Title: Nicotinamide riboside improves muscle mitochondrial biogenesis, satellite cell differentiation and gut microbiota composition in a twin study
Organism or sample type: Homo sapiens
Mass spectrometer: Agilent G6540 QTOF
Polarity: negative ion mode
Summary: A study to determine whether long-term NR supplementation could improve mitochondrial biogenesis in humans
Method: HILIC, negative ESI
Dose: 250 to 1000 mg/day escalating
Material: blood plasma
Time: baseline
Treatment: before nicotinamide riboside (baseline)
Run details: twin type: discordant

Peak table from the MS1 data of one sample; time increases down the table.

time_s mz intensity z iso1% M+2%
216 542.993 1.0e3 - - -
216 735.000 9.1e2 - - -
216 328.996 9.1e2 - - -
216 665.000 1.1e3 - - -
216 492.995 1.1e3 - - -
216 250.992 1.0e3 - - -
216 800.997 1.0e3 - - -
216 658.990 9.7e2 - - -
216 668.994 9.5e2 - - -
217 444.995 1.1e3 - - -
217 622.993 1.1e3 - - -
217 462.992 1.0e3 - - -
217 388.993 1.0e3 - - -
217 579.008 9.4e2 - - -
218 505.000 1.4e3 - - -
218 426.991 1.3e3 - - -
218 646.998 1.3e3 - - -
218 400.994 1.1e3 - - -
218 412.993 1.0e3 - - -
218 585.000 1.0e3 - - -
218 187.038 9.7e2 - - -
218 705.002 9.4e2 - - -
218 638.995 9.2e2 - - -
218 632.994 1.3e3 - - -
218 594.992 1.2e3 - - -
218 465.000 1.1e3 - - -
218 672.998 1.1e3 - - -
218 494.994 9.3e2 - - -
219 414.995 1.3e3 - - -
219 520.995 1.3e3 - - -
219 474.999 1.1e3 - - -
219 620.996 1.0e3 - - -
219 442.989 9.7e2 - - -
219 422.994 1.3e3 - - -
219 226.995 1.3e3 - - -
219 537.001 1.2e3 - - -
219 306.995 1.1e3 - - -
219 697.002 1.1e3 - - -
219 564.993 1.1e3 - - -
219 570.996 1.0e3 - - -
219 798.992 9.9e2 - - -
220 616.990 1.1e3 - - -
220 607.003 1.1e3 - - -
220 526.991 1.1e3 - - -
220 304.986 1.0e3 - - -
220 252.990 1.0e3 - - -
220 811.005 1.0e3 - - -
221 600.996 1.2e3 - - -
221 352.994 1.1e3 - - -
221 701.001 1.1e3 - - -
221 298.996 1.1e3 - - -
221 512.995 1.0e3 - - -
221 754.994 9.4e2 - - -
221 775.004 9.1e2 - - -
221 348.995 1.1e3 - - -
221 857.006 1.0e3 - - -
221 352.988 1.0e3 - - -
221 588.994 1.0e3 - - -
221 410.996 9.8e2 - - -
221 670.997 9.6e2 - - -
221 639.004 9.5e2 - - -
221 837.001 9.5e2 - - -
222 404.995 1.3e3 - - -
222 594.998 1.2e3 - - -
222 400.990 1.2e3 - - -
222 629.004 1.0e3 - - -
222 462.996 1.4e3 - - -
222 609.001 1.2e3 - - -
222 288.993 1.1e3 - - -
222 717.002 1.1e3 - - -
222 731.002 1.1e3 - - -
222 771.002 1.0e3 - - -
222 617.002 9.9e2 - - -
222 304.996 9.9e2 - - -
223 484.995 1.3e3 - - -
223 468.996 1.3e3 - - -
223 316.993 1.2e3 - - -
223 434.992 1.2e3 - - -
223 262.993 1.2e3 - - -
223 258.998 1.2e3 - - -
223 688.994 1.1e3 - - -
223 659.007 9.8e2 - - -
223 357.054 9.2e2 - - -
224 504.994 1.1e3 - - -
224 346.990 9.5e2 - - -
224 504.999 1.4e3 - - -
224 428.993 1.4e3 - - -
224 470.996 1.2e3 - - -
224 637.005 1.1e3 - - -
224 755.008 1.1e3 - - -
224 526.997 1.1e3 - - -
224 759.002 1.0e3 - - -
224 769.003 1.0e3 - - -
224 424.998 9.9e2 - - -
224 864.996 9.6e2 - - -
225 400.996 1.3e3 - - -
225 496.998 1.2e3 - - -
225 402.994 1.2e3 - - -
225 532.995 1.2e3 - - -
225 650.996 1.1e3 - - -
225 652.999 1.1e3 - - -
225 493.002 1.0e3 - - -
225 534.996 1.4e3 - - -
225 614.997 1.3e3 - - -
225 542.994 1.2e3 - - -
225 530.997 1.2e3 - - -
225 360.994 1.2e3 - - -
225 568.995 9.8e2 - - -
226 230.989 1.2e3 - - -
226 789.007 1.1e3 - - -
226 579.000 1.1e3 - - -
226 274.994 1.0e3 - - -
226 538.998 1.0e3 - - -
226 853.004 9.1e2 - - -
227 558.994 1.1e3 - - -
227 364.993 1.1e3 - - -
227 589.002 1.0e3 - - -
227 795.005 9.6e2 - - -
227 576.991 9.5e2 - - -
227 602.998 1.3e3 - - -
227 518.997 1.2e3 - - -
227 725.002 9.3e2 - - -
228 334.993 1.3e3 - - -
228 388.993 1.1e3 - - -
228 442.995 1.1e3 - - -
228 547.001 1.1e3 - - -
228 895.015 9.7e2 - - -
229 336.991 1.4e3 - - -
229 544.993 1.2e3 - - -
229 564.996 1.2e3 - - -
229 180.989 1.2e3 - - -
229 636.995 1.1e3 - - -
229 694.988 1.1e3 - - -
229 743.010 1.0e3 - - -
229 366.988 1.0e3 - - -
229 418.996 9.9e2 - - -
229 212.996 9.7e2 - - -
229 452.994 9.5e2 - - -
229 378.996 1.2e3 - - -
229 761.002 1.1e3 - - -
229 785.004 9.9e2 - - -
229 733.005 9.6e2 - - -
229 863.003 9.6e2 - - -
229 412.993 9.3e2 - - -
229 380.991 9.1e2 - - -
230 186.104 1.4e3 - - -
230 464.997 1.3e3 - - -
230 418.993 1.2e3 - - -
230 538.993 1.2e3 - - -
230 332.994 1.1e3 - - -
230 675.000 1.1e3 - - -
230 502.992 1.0e3 - - -
230 680.995 1.0e3 - - -
230 767.001 9.4e2 - - -
230 709.000 9.1e2 - - -
230 236.982 1.4e3 - - -
230 460.997 1.3e3 - - -
230 533.000 1.0e3 - - -
230 744.999 1.0e3 - - -
230 525.000 1.0e3 - - -
230 610.992 9.8e2 - - -
230 290.989 9.5e2 - - -
230 534.989 9.5e2 - - -
231 118.992 1.3e3 - - -
231 458.992 1.3e3 - - -
231 582.997 1.1e3 - - -
231 644.993 1.1e3 - - -
231 638.999 1.0e3 - - -
231 119.036 1.0e3 - - -
232 466.996 1.4e3 - - -
232 552.997 1.3e3 - - -
232 629.008 1.0e3 - - -
232 707.001 1.0e3 - - -
232 554.999 1.4e3 - - -
232 683.002 1.2e3 - - -
232 410.990 1.2e3 - - -
232 380.997 1.1e3 - - -
232 658.997 1.1e3 - - -
232 282.998 9.4e2 - - -
232 404.999 9.2e2 - - -
233 420.996 1.3e3 - - -
233 250.993 1.3e3 - - -
233 274.992 1.2e3 - - -
233 478.996 1.0e3 - - -
233 292.988 1.0e3 - - -
233 484.999 1.0e3 - - -
234 570.996 1.4e3 - - -
234 635.001 1.3e3 - - -
234 651.002 1.1e3 - - -
234 646.999 1.0e3 - - -
234 298.997 1.0e3 - - -
235 500.991 1.3e3 - - -
235 354.991 1.3e3 - - -
235 438.994 1.2e3 - - -
235 719.006 1.1e3 - - -
235 869.005 1.1e3 - - -
235 686.996 9.9e2 - - -
235 749.001 9.3e2 - - -
235 611.001 1.1e3 - - -
235 352.992 9.9e2 - - -
